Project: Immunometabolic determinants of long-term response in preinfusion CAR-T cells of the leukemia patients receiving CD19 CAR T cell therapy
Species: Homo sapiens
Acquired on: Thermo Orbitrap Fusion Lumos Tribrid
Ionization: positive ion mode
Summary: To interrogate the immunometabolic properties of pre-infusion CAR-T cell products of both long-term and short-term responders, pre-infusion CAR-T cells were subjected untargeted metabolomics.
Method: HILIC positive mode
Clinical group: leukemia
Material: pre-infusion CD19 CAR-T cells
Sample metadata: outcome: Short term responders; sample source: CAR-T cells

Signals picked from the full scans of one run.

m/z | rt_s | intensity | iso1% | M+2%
156.0768 | 825 | 9.7e4 | - | -
176.0931 | 825 | 9.7e4 | - | -
159.0764 | 825 | 9.2e4 | - | -
113.1072 | 826 | 9.3e5 | - | -
208.9986 | 826 | 9.7e4 | - | -
680.4797 | 826 | 1.1e5 | - | -
239.1643 | 826 | 9.1e4 | - | -
147.1168 | 827 | 9.5e4 | - | -
83.0603 | 827 | 1.1e6 | - | -
124.0523 | 827 | 9.0e5 | - | -
537.5354 | 828 | 9.4e4 | - | -
165.1133 | 829 | 1.1e5 | - | -
114.0913 | 830 | 5.3e5 | - | -
281.1747 | 830 | 9.0e4 | - | -
83.0603 | 831 | 1.1e6 | 7 | -
96.0681 | 832 | 9.9e4 | - | -
397.3505 | 833 | 8.6e4 | - | -
367.2108 | 834 | 8.9e4 | - | -
120.0556 | 835 | 8.9e4 | - | -
97.0760 | 835 | 6.6e5 | - | -
140.0818 | 835 | 6.0e5 | - | -
179.0928 | 835 | 1.5e5 | - | -
153.1135 | 835 | 1.5e5 | - | -
161.0821 | 835 | 1.2e5 | - | -
190.1087 | 835 | 9.7e4 | - | -
113.1072 | 836 | 1.0e6 | - | -
124.0523 | 838 | 9.1e5 | 8 | -
372.3471 | 838 | 9.1e4 | - | -
95.0491 | 839 | 9.0e4 | - | -
151.0754 | 839 | 9.0e4 | - | -
185.1173 | 840 | 9.0e4 | - | -
309.2061 | 840 | 9.0e4 | - | -
139.0865 | 840 | 9.8e4 | - | -
400.3057 | 841 | 8.8e4 | - | -
436.2541 | 841 | 8.6e4 | - | -
385.1837 | 841 | 9.0e4 | - | -
311.1477 | 841 | 9.0e4 | - | -
339.1796 | 842 | 9.2e4 | - | -
383.2054 | 842 | 8.8e4 | - | -
176.0930 | 842 | 1.5e5 | - | -
